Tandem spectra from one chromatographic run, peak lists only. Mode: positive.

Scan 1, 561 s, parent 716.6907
# m/z (Th),Int.
716.6927,1.00
59.0632,0.35
339.2855,0.15
575.5421,0.08
601.5073,0.06
606.5562,0.05
601.5361,0.05
378.2746,0.04
575.4918,0.04
409.3333,0.02

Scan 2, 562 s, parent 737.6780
# m/z (Th),Int.
604.5361,1.00
438.3661,0.75
437.3617,0.58
632.5688,0.27
436.3498,0.24
440.3804,0.23
439.3794,0.19
550.4927,0.18
410.3339,0.16
603.5369,0.16

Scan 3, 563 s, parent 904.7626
# m/z (Th),Int.
904.7699,1.00
846.6877,0.63
869.7550,0.47
587.4999,0.14
575.5021,0.10
603.5326,0.08
601.5189,0.07
589.5147,0.06
631.4867,0.06
605.4778,0.06

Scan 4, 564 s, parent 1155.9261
# m/z (Th),Int.
689.6422,1.00
1138.8927,0.63
1155.9159,0.30
352.2848,0.25
603.5341,0.04

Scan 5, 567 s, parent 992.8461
# m/z (Th),Int.
974.8331,1.00
992.8430,0.65
548.5381,0.17
264.2681,0.08
530.5276,0.05
574.5571,0.03

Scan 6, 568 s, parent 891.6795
# m/z (Th),Int.
592.4980,1.00
618.5168,0.60
591.4953,0.51
604.5366,0.49
874.7354,0.48
873.7113,0.45
576.5063,0.45
891.6720,0.41
887.7272,0.39
602.5193,0.33

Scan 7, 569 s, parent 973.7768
# m/z (Th),Int.
973.7670,1.00
874.7155,0.17
886.7217,0.11
873.7073,0.03
468.3765,0.03
467.3730,0.03
913.6160,0.02
184.0748,0.02
929.6698,0.02
894.6826,0.02

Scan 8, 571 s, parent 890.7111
# m/z (Th),Int.
591.4969,1.00
617.5119,0.64
575.5026,0.42
603.5317,0.36
577.5155,0.32
886.7230,0.31
872.7076,0.28
873.7432,0.27
619.5275,0.27
593.5119,0.18

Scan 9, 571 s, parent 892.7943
# m/z (Th),Int.
892.7874,1.00
575.5019,0.96
857.7564,0.80
603.5325,0.73
601.5186,0.58
577.5161,0.52
875.7651,0.29
593.5067,0.12
573.4868,0.11
619.5234,0.09

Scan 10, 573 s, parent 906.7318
# m/z (Th),Int.
577.5158,1.00
633.5086,0.92
607.4918,0.80
871.7725,0.48
589.5207,0.35
603.5339,0.31
615.5284,0.19
575.4998,0.18
591.5348,0.11
59.0629,0.11

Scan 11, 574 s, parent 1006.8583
# m/z (Th),Int.
988.8461,1.00
1006.8564,0.77
562.5534,0.11
976.8491,0.08
264.2680,0.07
576.5727,0.05

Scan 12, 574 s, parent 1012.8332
# m/z (Th),Int.
1012.8411,1.00
427.3055,0.48
994.8491,0.21
612.5905,0.18
401.2893,0.15
977.8489,0.10
551.4990,0.09
313.2747,0.09
594.5811,0.09
995.8673,0.08

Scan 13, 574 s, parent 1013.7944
# m/z (Th),Int.
427.3059,1.00
428.3084,0.73
613.5913,0.39
819.6411,0.33
401.2905,0.31
612.5912,0.25
995.8583,0.25
595.5827,0.19
978.8503,0.17
402.2938,0.17

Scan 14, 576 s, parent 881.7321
# m/z (Th),Int.
881.7292,1.00
872.7079,0.18
873.7084,0.16
59.0627,0.08
822.6062,0.02
184.0736,0.02
578.5182,0.01
698.6133,0.01
552.5067,0.01
874.7098,0.01

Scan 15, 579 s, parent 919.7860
# m/z (Th),Int.
884.7751,1.00
620.5231,0.53
604.5324,0.51
619.5208,0.51
602.5206,0.29
603.5324,0.27
902.7805,0.25
618.5119,0.23
606.5504,0.19
605.5422,0.18

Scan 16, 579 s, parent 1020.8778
# m/z (Th),Int.
1002.8628,1.00
1020.8744,0.32
576.5710,0.15
264.2692,0.08
558.5605,0.08

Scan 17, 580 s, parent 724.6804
# m/z (Th),Int.
689.6382,1.00
425.3969,0.74
339.2884,0.62
724.6754,0.17
707.6522,0.09

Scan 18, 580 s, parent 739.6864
# m/z (Th),Int.
466.3957,1.00
552.5034,0.97
606.5530,0.80
689.6451,0.75
440.3796,0.70
465.3911,0.60
438.3667,0.51
439.3781,0.51
425.3986,0.49
524.4719,0.46

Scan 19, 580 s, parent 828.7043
# m/z (Th),Int.
828.7012,1.00
810.6772,0.30
531.4366,0.14
599.5010,0.12
648.6255,0.12
630.6157,0.11
811.6763,0.10
601.5140,0.06
533.4520,0.06
573.4872,0.05

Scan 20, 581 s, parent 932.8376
# m/z (Th),Int.
874.7136,1.00
897.7815,0.28
603.5315,0.18
633.5090,0.16
615.5288,0.11
184.0732,0.07
873.7094,0.07
635.5407,0.04
601.5154,0.04
617.5355,0.03

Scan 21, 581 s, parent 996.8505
# m/z (Th),Int.
596.5961,1.00
978.8587,0.73
578.5856,0.55
568.5632,0.47
535.5082,0.22
550.5535,0.19
553.5153,0.15
313.2722,0.12
624.6302,0.09
427.3030,0.06

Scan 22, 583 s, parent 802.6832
# m/z (Th),Int.
802.6819,1.00
784.7510,0.17
687.6265,0.15
661.6126,0.13
601.5161,0.12
575.5010,0.09
622.6068,0.07
640.6197,0.06
184.0735,0.06
505.4262,0.06

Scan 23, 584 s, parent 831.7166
# m/z (Th),Int.
831.7118,1.00
690.6451,0.17
59.0633,0.12
814.6718,0.03
184.0733,0.03
395.4087,0.02
796.6717,0.02
604.5342,0.01
394.4029,0.01
716.6591,0.01

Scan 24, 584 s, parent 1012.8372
# m/z (Th),Int.
1012.8347,1.00
313.2730,0.20
551.5021,0.19
549.4876,0.06
577.5173,0.06
427.3036,0.05
739.6259,0.03
995.8614,0.03
711.5889,0.02
409.2969,0.02

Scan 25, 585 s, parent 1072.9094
# m/z (Th),Int.
1054.8938,1.00
1072.9017,0.59
628.6015,0.16
610.5917,0.06
264.2689,0.06
630.6149,0.05
612.6068,0.03
427.3057,0.03
646.6100,0.03

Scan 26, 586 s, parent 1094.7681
# m/z (Th),Int.
900.7370,1.00
1059.8903,0.15
1077.8971,0.08
1076.9167,0.06
184.0734,0.05

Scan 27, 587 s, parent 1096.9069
# m/z (Th),Int.
1096.9077,1.00
1078.8961,0.42
902.7422,0.22
1079.9114,0.09
630.6147,0.08
901.7401,0.04
1020.8786,0.03
394.4044,0.03
1061.8998,0.02
612.6053,0.02

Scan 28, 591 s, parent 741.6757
# m/z (Th),Int.
741.6779,1.00
468.4128,0.50
467.4074,0.27
552.5049,0.27
496.4438,0.18
524.4752,0.16
495.4442,0.11
551.5006,0.07
706.6647,0.05
523.4700,0.05

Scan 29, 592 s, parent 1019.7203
# m/z (Th),Int.
195.0365,1.00
1019.7255,0.65
116.9675,0.06

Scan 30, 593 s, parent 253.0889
# m/z (Th),Int.
195.0373,1.00
116.9689,0.74
59.0636,0.45
253.0900,0.09
134.9788,0.06
88.9381,0.03

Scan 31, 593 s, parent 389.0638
# m/z (Th),Int.
195.0367,1.00
116.9690,0.29
371.0545,0.18
389.0640,0.05
134.9788,0.05

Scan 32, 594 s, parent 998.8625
# m/z (Th),Int.
998.8564,1.00
537.5225,0.35
313.2746,0.26
555.5339,0.18
563.5394,0.13
427.3045,0.12
195.0367,0.08
535.5067,0.06
581.5487,0.06
553.5196,0.03

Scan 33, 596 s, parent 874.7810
# m/z (Th),Int.
689.6408,1.00
184.0737,0.82
185.0766,0.15
100.1130,0.06
186.0780,0.05
871.9088,0.04

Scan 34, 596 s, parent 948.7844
# m/z (Th),Int.
948.7800,1.00
603.5296,0.17
493.3870,0.17
601.5162,0.13
803.6964,0.08
503.4068,0.08
491.3717,0.08
507.3663,0.05
509.3821,0.04
505.4251,0.03

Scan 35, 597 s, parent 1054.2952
# m/z (Th),Int.
1054.2908,1.00
1035.8971,0.31
355.0690,0.16
429.0889,0.09
503.1031,0.06
652.6393,0.06
281.0519,0.06
1030.9137,0.05
653.6428,0.05
860.7034,0.04

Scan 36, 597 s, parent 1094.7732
# m/z (Th),Int.
900.7372,1.00
1076.9280,0.31
1094.7627,0.26
184.0744,0.06
650.6318,0.06
649.6288,0.05
1077.9231,0.05
667.6412,0.04
668.6438,0.04
1059.9211,0.04

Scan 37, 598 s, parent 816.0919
# m/z (Th),Int.
184.0738,1.00
798.7618,0.04
516.5172,0.04
185.0779,0.04

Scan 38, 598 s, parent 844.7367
# m/z (Th),Int.
573.4816,1.00
547.4664,1.00
827.7032,0.65
599.4974,0.59
844.7278,0.49
545.4521,0.46
601.5133,0.44
575.4961,0.19
549.4879,0.17
263.2371,0.14

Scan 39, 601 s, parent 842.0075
# m/z (Th),Int.
184.0735,1.00
547.4712,0.20
569.4657,0.16
561.4897,0.16
575.4937,0.16
507.4443,0.14
535.4868,0.14
577.5266,0.12
824.7375,0.11
824.7867,0.09

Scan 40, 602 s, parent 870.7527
# m/z (Th),Int.
573.4811,1.00
599.4962,0.90
853.7181,0.90
870.7434,0.53
571.4669,0.46
601.5112,0.34
575.4955,0.33
597.4846,0.21
835.7120,0.21
263.2365,0.14

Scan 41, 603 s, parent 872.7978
# m/z (Th),Int.
855.7281,1.00
575.4908,1.00
574.4872,0.95
601.5068,0.89
600.5030,0.79
573.4813,0.68
599.4965,0.53
577.5079,0.44
576.5042,0.44
572.4742,0.35

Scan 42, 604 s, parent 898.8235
# m/z (Th),Int.
600.5037,1.00
601.5068,1.00
881.7451,0.99
599.4988,0.64
603.5237,0.28
602.5215,0.26
598.4904,0.26
863.7376,0.12
597.4869,0.09
263.2378,0.06

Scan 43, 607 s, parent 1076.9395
# m/z (Th),Int.
1058.9210,1.00
1076.9308,0.35
632.6309,0.20
614.6212,0.11
630.6160,0.10
264.2692,0.09
612.6057,0.04
650.6419,0.04

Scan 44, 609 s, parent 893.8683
# m/z (Th),Int.
587.4990,1.00
599.5025,0.84
876.7579,0.32
585.4887,0.27
577.5114,0.25
578.5207,0.21
828.6528,0.17
88.0777,0.17
867.7419,0.11
620.5244,0.11

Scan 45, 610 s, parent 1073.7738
# m/z (Th),Int.
195.0367,1.00
1073.7673,0.87
879.7239,0.08
1070.4635,0.05
116.9700,0.05

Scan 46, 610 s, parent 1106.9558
# m/z (Th),Int.
1088.9370,1.00
1106.9480,0.39
644.6299,0.13
662.6458,0.12

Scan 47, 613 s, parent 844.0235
# m/z (Th),Int.
184.0733,1.00
659.6097,0.19
573.5002,0.10
826.6844,0.09
659.5723,0.08
577.5104,0.07
825.7097,0.07
547.4777,0.05
125.0046,0.04
829.7255,0.03

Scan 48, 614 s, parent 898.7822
# m/z (Th),Int.
601.5142,1.00
599.4993,0.82
881.7531,0.81
898.7775,0.59
603.5270,0.19
863.7463,0.12
263.2383,0.11
339.2904,0.07
603.1251,0.07
337.2747,0.07

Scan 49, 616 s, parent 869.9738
# m/z (Th),Int.
184.0740,1.00
563.4963,0.21
685.6048,0.15
207.9998,0.11
793.6625,0.11
600.5031,0.09
185.0762,0.08
603.5349,0.07
599.5048,0.07
575.4962,0.07

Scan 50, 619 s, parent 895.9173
# m/z (Th),Int.
561.4842,1.00
563.5020,0.99
575.5020,0.90
601.5177,0.79
589.5169,0.72
587.4962,0.71
836.6216,0.38
573.4850,0.35
712.6317,0.27
577.5199,0.20

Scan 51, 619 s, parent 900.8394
# m/z (Th),Int.
601.5078,1.00
883.7593,1.00
602.5176,0.96
603.5214,0.95
600.5031,0.84
599.5005,0.40
605.5381,0.26
604.5370,0.25
865.7518,0.14
897.8990,0.08

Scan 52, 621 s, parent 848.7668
# m/z (Th),Int.
575.4964,1.00
549.4814,0.94
577.5112,0.85
603.5280,0.64
848.7590,0.44
551.4999,0.32
831.7368,0.19
265.2524,0.08
551.0202,0.07
846.0462,0.06

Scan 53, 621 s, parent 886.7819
# m/z (Th),Int.
601.5146,1.00
587.4992,1.00
589.5141,0.98
886.7763,0.86
869.7547,0.54
599.5013,0.42
615.5334,0.15
603.5303,0.14
573.4858,0.13
851.7444,0.08

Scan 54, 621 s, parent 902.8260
# m/z (Th),Int.
603.5208,1.00
602.5157,0.88
604.5274,0.77
885.7668,0.71
605.5335,0.57
601.5110,0.48
184.0740,0.31
600.5038,0.13
606.5429,0.08
587.4985,0.06

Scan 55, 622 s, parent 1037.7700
# m/z (Th),Int.
195.0366,1.00
1037.7671,0.97
879.7440,0.12
843.6702,0.06
1019.9064,0.06
849.7559,0.05
903.7300,0.05
116.9695,0.04
879.7140,0.03

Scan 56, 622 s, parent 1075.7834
# m/z (Th),Int.
195.0366,1.00
1075.7795,0.99
881.7441,0.19
116.9698,0.05
1057.9136,0.04
880.7382,0.03

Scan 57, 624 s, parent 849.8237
# m/z (Th),Int.
576.5020,1.00
575.4986,0.73
550.4869,0.68
578.5172,0.64
549.4843,0.54
552.5029,0.52
577.5148,0.48
551.5001,0.39
604.5355,0.36
603.5323,0.16

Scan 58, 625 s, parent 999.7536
# m/z (Th),Int.
195.0359,1.00
999.7512,0.85
939.7307,0.10
982.7184,0.09
939.7767,0.07
575.5074,0.06
601.5252,0.06
143.1159,0.04
116.9681,0.04
601.5035,0.03

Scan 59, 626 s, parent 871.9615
# m/z (Th),Int.
184.0736,1.00
185.0773,0.10
813.7083,0.10
574.4945,0.09
600.5206,0.09
573.4811,0.05
601.5170,0.05
599.5249,0.04
575.5217,0.04

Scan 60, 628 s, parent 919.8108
# m/z (Th),Int.
919.8160,1.00
614.8960,0.35
613.8923,0.20
615.8983,0.06
88.0775,0.06
602.5267,0.02
576.5071,0.02
575.5195,0.02
875.7885,0.01
605.5442,0.01

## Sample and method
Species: Mus musculus
Study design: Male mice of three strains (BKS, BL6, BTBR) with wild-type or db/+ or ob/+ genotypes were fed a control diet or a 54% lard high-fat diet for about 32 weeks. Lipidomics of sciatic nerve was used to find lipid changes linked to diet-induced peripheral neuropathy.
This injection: material: sciatic nerve; method: QTOF positive mode; genotype: wild type; strain: BKS (C57BLKS/J); time: 36 weeks of age; treatment: high-fat diet (54% kcal lard)
Title: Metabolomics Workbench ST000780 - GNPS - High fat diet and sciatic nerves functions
